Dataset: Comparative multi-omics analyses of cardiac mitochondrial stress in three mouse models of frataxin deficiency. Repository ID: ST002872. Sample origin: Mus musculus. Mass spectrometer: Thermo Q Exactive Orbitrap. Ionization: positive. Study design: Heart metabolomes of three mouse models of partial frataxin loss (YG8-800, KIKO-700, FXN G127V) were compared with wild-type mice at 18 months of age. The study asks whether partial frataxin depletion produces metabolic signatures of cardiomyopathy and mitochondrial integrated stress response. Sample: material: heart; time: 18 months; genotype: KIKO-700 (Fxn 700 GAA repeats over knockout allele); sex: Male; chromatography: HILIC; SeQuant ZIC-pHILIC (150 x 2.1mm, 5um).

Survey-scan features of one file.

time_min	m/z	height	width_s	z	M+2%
11.09	133.097	8.4e4	12	-	-
11.09	134.071	5.0e4	23	-	-
11.11	114.055	1.7e5	13	-	-
11.11	541.148	1.0e5	15	-	-
11.11	158.093	7.5e4	11	-	-
11.11	136.057	7.4e4	15	-	-
11.11	70.065	7.3e4	15	-	-
11.11	165.114	6.5e4	32	-	-
11.11	349.045	4.3e4	7	-	-
11.11	124.052	4.0e4	11	-	-
11.13	74.013	2.0e5	16	-	-
11.13	523.167	1.3e5	13	-	-
11.13	389.346	1.3e5	69	-	-
11.13	220.082	1.1e5	19	-	-
11.13	252.108	9.0e4	18	-	-
11.13	275.124	8.9e4	15	-	-
11.13	262.103	8.2e4	11	-	-
11.13	160.062	8.1e4	6	-	-
11.13	164.074	8.0e4	17	-	-
11.13	74.012	7.6e4	15	-	-
11.13	77.234	5.9e4	13	-	-
11.13	430.061	5.0e4	16	-	-
11.13	159.070	5.0e4	12	-	-
11.13	649.105	4.4e4	8	-	-
11.13	173.129	4.0e4	13	-	-
11.13	386.027	3.9e4	8	-	-
11.15	77.236	1.7e5	13	-	-
11.15	87.016	1.7e5	16	-	-
11.15	238.092	8.1e4	22	-	-
11.15	411.066	4.8e4	15	-	-
11.15	156.138	3.8e4	8	-	-
11.15	591.103	3.8e4	13	-	-
11.15	202.108	3.6e4	10	-	-
11.17	360.150	1.0e5	32	-	-
11.19	251.070	3.4e5	13	-	-
11.19	304.176	7.7e4	50	-	-
11.19	347.998	5.8e4	7	-	-
11.19	97.026	5.7e4	16	-	-
11.19	183.062	4.6e4	13	-	-
11.19	144.048	4.1e4	13	-	-
11.21	185.071	3.6e5	12	-	-
11.21	125.000	2.2e5	12	-	-
11.21	98.984	1.3e5	10	-	-
11.21	137.059	9.4e4	33	-	-
11.21	204.087	6.0e4	15	-	-
11.21	119.035	5.4e4	11	-	-
11.21	359.169	5.2e4	7	-	-
11.21	150.091	5.1e4	35	-	-
11.21	241.130	5.0e4	12	-	-
11.21	182.093	4.3e4	21	-	-
11.21	113.060	4.3e4	6	-	-
11.21	164.067	3.2e4	11	-	-
11.23	288.075	3.6e5	15	-	-
11.23	270.064	2.3e5	15	-	-
11.23	166.027	1.8e5	13	-	-
11.23	878.200	1.1e5	11	1	-
11.23	140.011	8.6e4	17	-	-
11.23	457.169	8.0e4	16	-	-
11.23	114.070	6.1e4	15	-	-
11.23	251.185	5.5e4	21	-	-
11.23	174.076	4.6e4	37	-	-
11.23	348.130	4.3e4	12	-	-
11.25	379.128	3.0e5	11	1	-
11.25	184.085	2.1e5	12	-	-
11.25	184.060	1.2e5	13	-	-
11.25	371.056	1.1e5	22	-	-
11.25	184.089	8.6e4	11	-	-
11.25	128.143	8.6e4	416	-	-
11.25	155.118	5.9e4	26	-	-
11.25	635.138	5.5e4	12	-	-
11.25	184.053	4.9e4	8	-	-
11.27	114.055	1.2e5	379	-	-
11.27	395.161	1.1e5	11	-	-
11.27	166.052	7.2e4	17	-	-
11.27	98.984	7.0e4	7	-	-
11.27	177.088	4.1e4	11	-	-
11.27	180.052	3.8e4	6	-	-
11.27	124.052	3.4e4	11	-	-
11.29	308.077	3.2e5	14	-	-
11.29	218.114	8.9e4	15	-	-
11.29	351.188	5.7e4	14	-	-
11.29	305.171	5.4e4	9	-	-
11.29	207.078	5.2e4	25	-	-
11.29	483.187	5.2e4	6	-	-
11.29	973.215	4.6e4	6	-	-
11.29	482.198	4.4e4	7	-	-
11.29	76.020	3.6e4	12	-	-
11.29	332.145	3.6e4	11	-	-
11.29	199.108	3.2e4	5	-	-
11.29	170.081	3.0e4	23	-	-
11.31	206.055	2.9e5	26	-	-
11.31	77.021	9.8e4	16	-	-
11.31	76.021	9.7e4	14	-	-
11.31	162.022	9.0e4	17	-	-
11.31	693.102	6.6e4	12	-	-
11.31	553.119	6.1e4	14	-	-
11.31	116.107	5.5e4	15	-	-
11.31	142.032	4.9e4	15	-	-
11.31	323.102	3.9e4	15	-	-
11.33	428.179	2.1e5	10	1	-
11.33	387.064	7.9e4	9	-	-
11.33	962.239	6.5e4	11	-	-
11.33	290.080	6.1e4	18	-	-
11.33	150.058	3.6e4	42	-	-
11.33	219.098	3.5e4	13	-	-
11.33	198.168	3.4e4	31	-	-
11.33	113.035	3.4e4	11	-	-
11.33	239.128	3.2e4	16	-	-
11.33	146.060	3.1e4	12	-	-
11.35	233.059	2.7e5	16	-	-
11.35	291.065	1.2e5	16	-	-
11.35	306.076	7.7e4	17	-	-
11.35	366.144	6.3e4	9	-	-
11.35	358.073	5.8e4	11	-	-
11.35	122.077	5.2e4	6	-	-
11.35	156.042	5.1e4	10	-	-
11.35	111.092	4.4e4	373	-	-
11.35	645.132	3.9e4	10	-	-
11.35	146.118	3.8e4	15	-	-
11.35	294.228	3.4e4	24	-	-
11.35	124.024	3.4e4	16	-	-
11.35	189.066	3.2e4	11	-	-
11.35	128.018	3.0e4	6	-	-
11.37	677.137	2.3e5	16	1	-
11.37	513.140	1.4e5	14	-	-
11.37	308.115	1.3e5	15	-	-
11.37	346.038	7.1e4	10	-	-
11.37	199.039	5.3e4	48	-	-
11.37	456.201	4.9e4	10	-	-
11.37	984.218	4.2e4	9	-	-
11.37	336.140	3.9e4	11	-	-
11.37	287.037	3.7e4	10	-	-
11.37	329.005	3.7e4	31	-	-
11.37	173.129	3.5e4	16	-	-
11.37	283.041	3.5e4	10	-	-
11.37	246.110	3.3e4	12	-	-
11.37	155.045	2.6e4	15	-	-
11.39	637.158	3.5e5	9	1	14
11.39	290.087	2.4e5	13	-	-
11.39	519.180	2.3e5	16	1	-
11.39	653.123	8.5e4	9	-	-
11.39	633.192	6.7e4	7	-	-
11.39	105.074	5.1e4	16	-	-
11.39	219.109	3.9e4	10	-	-
11.39	153.102	3.5e4	9	-	-
11.41	165.114	7.2e4	10	-	-
11.41	210.113	5.2e4	20	-	-
11.41	84.057	4.3e4	10	-	-
11.43	215.223	9.3e4	28	-	-
11.43	76.076	7.0e4	45	-	-
11.43	659.140	7.0e4	9	-	-
11.43	122.086	6.2e4	21	-	-
11.43	137.100	6.2e4	16	-	-
11.43	211.097	3.2e4	12	-	-
11.43	386.026	3.0e4	16	-	-
11.45	493.092	2.0e5	10	-	-
11.45	357.123	1.1e5	15	-	-
11.45	541.161	5.3e4	9	-	-
11.45	289.162	5.0e4	12	-	-
11.45	203.126	3.5e4	7	-	-
11.47	352.055	3.0e5	13	-	-
11.47	270.101	2.8e5	11	-	-
11.47	148.080	2.6e5	41	-	-
11.47	172.072	1.8e5	12	-	-
11.47	473.162	1.6e5	7	-	-
11.47	365.105	1.4e5	11	-	-
11.47	146.165	1.3e5	36	-	-
11.47	130.045	1.2e5	5	-	-
11.47	477.114	1.1e5	11	1	-
11.47	186.034	8.1e4	71	-	-
11.47	699.118	7.6e4	11	-	-
11.47	345.141	6.5e4	18	-	-
11.47	262.151	6.5e4	16	-	-
11.47	367.122	4.5e4	10	-	-
11.47	201.124	4.5e4	31	-	-
11.47	515.073	4.4e4	10	-	-
11.47	322.071	4.1e4	11	-	-
11.47	307.097	3.9e4	9	-	-
11.47	517.093	3.7e4	13	-	-
11.47	420.332	3.6e4	6	-	-
11.49	130.056	1.3e5	11	-	-
11.49	148.074	1.3e5	10	-	-
11.49	148.043	1.2e5	12	-	-
11.49	249.108	8.7e4	9	-	-
11.49	160.133	8.3e4	49	-	-
11.49	292.083	7.6e4	6	-	-
11.49	148.015	6.7e4	10	-	-
11.49	536.166	6.1e4	21	-	-
11.49	245.075	5.9e4	11	-	-
11.49	595.159	5.8e4	16	-	-
11.49	617.141	4.6e4	6	-	-
11.49	163.087	4.0e4	7	-	-
11.49	154.005	4.0e4	21	-	-
11.51	148.051	2.7e5	12	-	-
11.51	425.045	2.4e5	20	-	-
11.51	335.064	2.2e5	13	-	-
11.51	233.150	2.2e5	12	-	-
11.51	131.034	2.1e5	13	-	-
11.51	139.050	1.1e5	381	-	-
11.51	252.144	7.6e4	82	-	-
